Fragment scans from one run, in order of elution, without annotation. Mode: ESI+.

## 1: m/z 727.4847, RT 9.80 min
```text
> [727.481,1000]
> [388.245,531]
> [685.435,405]
> [560.392,342]
> [366.183,284]
> [361.209,280]
> [672.440,247]
> [561.391,245]
> [686.446,235]
> [671.453,226]
```

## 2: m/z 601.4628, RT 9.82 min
```text
> [601.461,1000]
> [171.141,169]
> [87.058,165]
> [265.107,160]
> [401.300,157]
> [455.361,157]
> [323.186,155]
> [175.161,148]
> [219.184,143]
> [153.066,141]
```

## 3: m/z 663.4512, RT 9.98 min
```text
> [551.324,1000]
> [495.264,853]
> [607.386,675]
> [552.331,553]
> [663.460,521]
> [439.206,490]
> [496.267,303]
> [660.442,292]
> [608.385,284]
> [600.445,245]
```

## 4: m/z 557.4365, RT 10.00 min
```text
> [557.435,1000]
> [386.228,182]
> [498.354,182]
> [419.212,145]
> [239.057,134]
> [237.108,117]
> [184.895,112]
> [555.325,104]
> [446.254,91]
> [191.131,89]
```

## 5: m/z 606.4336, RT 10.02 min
```text
> [276.160,1000]
> [606.436,690]
> [322.165,625]
> [336.181,594]
> [434.289,545]
> [235.137,417]
> [217.127,415]
> [258.149,389]
> [603.405,360]
> [364.170,330]
```

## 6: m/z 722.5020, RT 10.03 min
```text
> [685.436,1000]
> [663.452,159]
> [686.438,159]
> [551.323,113]
> [607.378,110]
> [184.075,86]
> [495.268,76]
> [608.393,66]
> [664.454,65]
> [343.202,42]
```

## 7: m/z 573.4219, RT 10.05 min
```text
> [573.420,1000]
> [461.297,422]
> [177.091,255]
> [331.232,245]
> [195.070,216]
> [248.097,199]
> [571.458,176]
> [349.170,174]
> [247.106,164]
> [359.235,152]
```

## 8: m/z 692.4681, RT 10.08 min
```text
> [692.468,1000]
> [689.512,624]
> [632.451,454]
> [690.514,420]
> [228.085,167]
> [610.456,156]
> [498.340,121]
> [337.964,120]
> [551.335,117]
> [190.906,114]
```

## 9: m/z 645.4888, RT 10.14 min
```text
> [645.487,1000]
> [109.107,174]
> [416.287,168]
> [371.075,166]
> [137.114,155]
> [642.468,149]
> [264.014,146]
> [236.130,138]
> [314.283,138]
> [472.175,132]
```

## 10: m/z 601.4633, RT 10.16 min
```text
> [601.464,1000]
> [377.296,60]
> [255.156,56]
> [317.710,56]
> [258.104,54]
> [544.428,53]
> [433.372,52]
> [153.095,48]
> [499.020,48]
> [341.187,46]
```

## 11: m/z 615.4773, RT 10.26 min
```text
> [615.479,1000]
> [217.170,149]
> [345.220,144]
> [186.067,131]
> [312.959,122]
> [305.194,109]
> [452.333,108]
> [613.479,104]
> [179.124,101]
> [249.140,99]
```

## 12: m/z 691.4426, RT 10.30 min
```text
> [688.472,1000]
> [689.474,690]
> [691.434,575]
> [251.089,387]
> [576.350,239]
> [687.439,155]
> [325.164,152]
> [516.332,137]
> [179.113,128]
> [233.079,123]
```

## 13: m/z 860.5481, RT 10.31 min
```text
> [860.541,1000]
> [858.528,384]
> [675.356,253]
> [420.210,233]
> [415.174,219]
> [421.233,219]
> [800.543,216]
> [357.241,182]
> [382.157,182]
> [459.259,176]
```

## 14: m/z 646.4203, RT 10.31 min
```text
> [646.424,1000]
> [565.424,378]
> [337.237,351]
> [481.267,346]
> [373.191,327]
> [643.457,327]
> [634.221,323]
> [245.856,318]
> [261.012,299]
> [374.171,294]
```

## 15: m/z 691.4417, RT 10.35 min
```text
> [688.475,1000]
> [689.480,528]
> [691.443,392]
> [269.102,193]
> [308.150,182]
> [309.148,119]
> [251.094,104]
> [628.459,104]
> [253.112,96]
> [576.345,96]
```

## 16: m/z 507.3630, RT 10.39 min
```text
> [507.364,1000]
> [395.242,336]
> [283.193,230]
> [505.369,214]
> [167.042,161]
> [137.102,156]
> [401.213,154]
> [397.241,147]
> [279.117,143]
> [227.133,140]
```

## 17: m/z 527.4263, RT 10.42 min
```text
> [527.423,1000]
> [190.909,132]
> [125.098,116]
> [315.189,108]
> [271.161,92]
> [119.026,90]
> [524.411,84]
> [525.854,83]
> [165.054,80]
> [323.036,80]
```

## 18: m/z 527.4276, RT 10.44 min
```text
> [527.426,1000]
> [202.015,120]
> [362.702,95]
> [525.409,95]
> [257.080,92]
> [332.182,92]
> [397.744,84]
> [182.089,83]
> [221.190,83]
> [255.222,83]
```

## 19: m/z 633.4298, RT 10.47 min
```text
> [633.431,1000]
> [521.305,441]
> [631.398,270]
> [631.479,225]
> [323.108,185]
> [330.171,181]
> [135.008,174]
> [382.293,167]
> [241.074,164]
> [234.170,160]
```

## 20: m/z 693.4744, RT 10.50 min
```text
> [632.446,1000]
> [610.460,673]
> [690.477,577]
> [520.328,488]
> [691.465,488]
> [251.095,435]
> [203.130,415]
> [634.458,363]
> [633.441,335]
> [559.357,319]
```

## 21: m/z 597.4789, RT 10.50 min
```text
> [264.123,1000]
> [488.294,214]
> [262.111,176]
> [595.453,140]
> [265.130,137]
> [107.059,123]
> [108.990,123]
> [199.153,123]
> [595.377,123]
> [237.117,121]
```

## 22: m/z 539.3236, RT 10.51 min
```text
> [497.279,1000]
> [499.269,709]
> [498.285,455]
> [500.277,326]
> [282.282,288]
> [299.302,252]
> [371.163,227]
> [387.359,203]
> [441.208,197]
> [198.917,181]
```

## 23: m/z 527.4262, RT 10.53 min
```text
> [527.425,1000]
> [525.292,156]
> [184.890,149]
> [357.151,149]
> [285.022,143]
> [255.127,141]
> [296.910,141]
> [272.875,137]
> [190.909,133]
> [90.984,131]
```

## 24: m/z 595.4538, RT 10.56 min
```text
> [595.449,1000]
> [310.308,526]
> [327.336,265]
> [89.071,224]
> [288.125,221]
> [173.081,200]
> [218.119,200]
> [241.073,200]
> [193.148,197]
> [178.147,182]
```

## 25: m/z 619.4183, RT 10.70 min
```text
> [619.414,1000]
> [507.284,254]
> [508.298,182]
> [617.897,178]
> [617.415,173]
> [93.080,171]
> [392.308,171]
> [617.572,159]
> [617.474,155]
> [157.086,152]
```

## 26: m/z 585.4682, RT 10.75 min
```text
> [585.466,1000]
> [282.282,298]
> [583.423,225]
> [242.288,173]
> [287.002,169]
> [253.089,162]
> [583.364,159]
> [248.870,150]
> [317.136,141]
> [500.384,141]
```

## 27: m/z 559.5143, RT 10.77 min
```text
> [559.512,1000]
> [101.108,120]
> [557.449,115]
> [557.041,105]
> [186.925,101]
> [254.831,96]
> [357.154,96]
> [125.098,93]
> [515.317,93]
> [556.408,92]
```

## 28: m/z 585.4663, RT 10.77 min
```text
> [585.466,1000]
> [299.309,112]
> [172.090,110]
> [282.281,110]
> [242.099,104]
> [569.268,99]
> [123.953,86]
> [582.874,83]
> [154.071,79]
> [295.008,79]
```

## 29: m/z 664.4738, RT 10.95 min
```text
> [662.490,1000]
> [664.480,353]
> [552.344,261]
> [492.324,214]
> [554.351,186]
> [185.038,172]
> [550.368,170]
> [371.197,158]
> [256.191,156]
> [662.563,148]
```

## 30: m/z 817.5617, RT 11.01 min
```text
> [815.055,1000]
> [817.564,708]
> [815.042,553]
> [814.525,510]
> [312.987,472]
> [816.056,435]
> [323.104,422]
> [185.115,416]
> [278.954,410]
> [291.869,410]
```

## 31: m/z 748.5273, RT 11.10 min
```text
> [748.526,1000]
> [746.485,261]
> [233.174,252]
> [157.128,224]
> [688.511,222]
> [666.531,210]
> [689.508,180]
> [99.088,162]
> [137.872,159]
> [177.129,150]
```

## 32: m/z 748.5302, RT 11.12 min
```text
> [748.530,1000]
> [688.505,160]
> [666.534,151]
> [636.409,148]
> [424.270,137]
> [442.279,137]
> [228.091,131]
> [415.047,129]
> [396.924,126]
> [689.514,124]
```

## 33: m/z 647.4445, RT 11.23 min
```text
> [647.444,1000]
> [211.061,540]
> [229.074,273]
> [587.428,209]
> [615.465,184]
> [388.281,181]
> [588.430,172]
> [193.051,169]
> [569.436,156]
> [190.123,147]
```

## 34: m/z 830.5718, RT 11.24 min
```text
> [830.577,1000]
> [558.516,223]
> [229.160,221]
> [87.065,196]
> [378.939,191]
> [631.226,180]
> [318.980,166]
> [352.922,166]
> [828.557,166]
> [829.051,166]
```

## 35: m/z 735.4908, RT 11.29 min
```text
> [735.497,1000]
> [733.483,424]
> [239.094,377]
> [239.142,254]
> [308.154,245]
> [675.532,210]
> [731.569,193]
> [192.993,182]
> [259.111,182]
> [705.529,179]
```

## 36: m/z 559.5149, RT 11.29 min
```text
> [559.514,1000]
> [515.325,430]
> [111.054,410]
> [553.968,303]
> [203.037,275]
> [227.199,275]
> [457.275,275]
> [198.992,266]
> [490.429,262]
> [310.887,258]
```

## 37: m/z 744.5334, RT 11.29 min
```text
> [744.538,1000]
> [742.517,301]
> [425.151,185]
> [95.001,169]
> [510.839,169]
> [258.168,164]
> [445.300,157]
> [371.147,153]
> [216.936,150]
> [99.087,148]
```

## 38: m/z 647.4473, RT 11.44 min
```text
> [647.445,1000]
> [211.064,563]
> [587.433,465]
> [535.326,357]
> [195.064,253]
> [213.072,200]
> [363.179,169]
> [645.505,169]
> [536.335,159]
> [645.252,151]
```

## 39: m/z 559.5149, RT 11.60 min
```text
> [559.514,1000]
> [557.435,287]
> [557.485,207]
> [556.472,174]
> [375.160,164]
> [471.338,164]
> [138.112,139]
> [107.975,131]
> [225.889,131]
> [319.101,127]
```

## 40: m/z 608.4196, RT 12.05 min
```text
> [608.420,1000]
> [435.341,186]
> [172.083,127]
> [336.273,126]
> [436.339,109]
> [154.073,91]
> [347.087,86]
> [564.362,84]
> [337.276,77]
> [271.094,75]
```

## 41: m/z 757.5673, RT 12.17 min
```text
> [757.567,1000]
> [131.041,169]
> [117.096,160]
> [223.092,150]
> [275.987,150]
> [281.840,150]
> [322.797,148]
> [505.734,148]
> [734.012,148]
> [258.168,143]
```

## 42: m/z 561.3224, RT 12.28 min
```text
> [559.378,1000]
> [561.322,832]
> [559.513,349]
> [559.468,279]
> [515.311,211]
> [242.925,187]
> [135.013,183]
> [303.093,178]
> [311.898,176]
> [90.984,157]
```

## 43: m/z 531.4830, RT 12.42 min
```text
> [531.484,1000]
> [158.972,268]
> [529.356,222]
> [529.400,180]
> [191.183,176]
> [211.094,173]
> [375.214,159]
> [271.118,152]
> [249.187,150]
> [340.153,150]
```

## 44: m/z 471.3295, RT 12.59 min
```text
> [471.327,1000]
> [135.007,230]
> [148.090,169]
> [215.072,161]
> [155.062,156]
> [343.246,154]
> [175.048,147]
> [220.989,144]
> [64.937,142]
> [277.180,142]
```

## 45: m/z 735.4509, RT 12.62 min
```text
> [735.456,1000]
> [589.388,269]
> [229.148,266]
> [546.973,240]
> [386.206,237]
> [215.090,218]
> [207.150,212]
> [723.715,202]
> [231.057,199]
> [233.107,186]
```

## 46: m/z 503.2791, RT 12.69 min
```text
> [503.285,1000]
> [457.274,219]
> [500.371,204]
> [458.281,197]
> [501.433,174]
> [253.007,161]
> [501.065,161]
> [333.132,159]
> [405.941,159]
> [184.982,156]
```

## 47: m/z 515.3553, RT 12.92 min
```text
> [515.354,1000]
> [512.510,281]
> [256.262,264]
> [513.502,203]
> [205.842,174]
> [190.897,172]
> [209.046,159]
> [470.363,148]
> [513.416,148]
> [234.980,146]
```

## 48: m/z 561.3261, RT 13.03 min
```text
> [561.324,1000]
> [559.378,565]
> [559.520,430]
> [148.986,266]
> [516.330,203]
> [223.098,183]
> [515.313,176]
> [199.001,168]
> [139.121,156]
> [482.131,156]
```

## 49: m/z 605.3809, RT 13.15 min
```text
> [537.395,1000]
> [538.396,504]
> [539.399,204]
> [603.403,194]
> [166.092,97]
> [324.195,88]
> [295.189,86]
> [215.136,85]
> [47.930,82]
> [396.999,78]
```

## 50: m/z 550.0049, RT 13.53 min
```text
> [115.965,1000]
> [133.975,299]
> [113.969,191]
> [453.946,180]
> [526.990,170]
> [537.003,153]
> [386.983,145]
> [95.018,137]
> [452.993,122]
> [453.303,122]
```

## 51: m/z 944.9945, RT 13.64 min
```text
> [944.991,1000]
> [875.313,681]
> [902.055,528]
> [136.080,493]
> [214.917,479]
> [230.890,479]
> [594.784,444]
> [249.940,438]
> [259.098,438]
> [501.696,396]
```

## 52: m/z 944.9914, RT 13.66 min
```text
> [944.991,1000]
> [686.846,439]
> [795.451,341]
> [215.107,332]
> [763.222,322]
> [313.205,317]
> [126.078,312]
> [151.939,302]
> [173.094,302]
> [159.117,298]
```

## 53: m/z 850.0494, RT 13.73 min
```text
> [807.998,1000]
> [664.197,218]
> [789.816,169]
> [636.114,164]
> [84.092,157]
> [350.882,157]
> [731.563,148]
> [131.004,146]
> [546.191,144]
> [598.333,144]
```

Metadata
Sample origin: Mus musculus
MS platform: maXis
Sample: health: healthy; extract: methanol-water (1:1); sex: female; genotype: specific pathogen free; method: extraction methanol-water (1:1); C18 positive ESI
Study: 3D Germ Free and Specific Pathogen Free Mice
MassIVE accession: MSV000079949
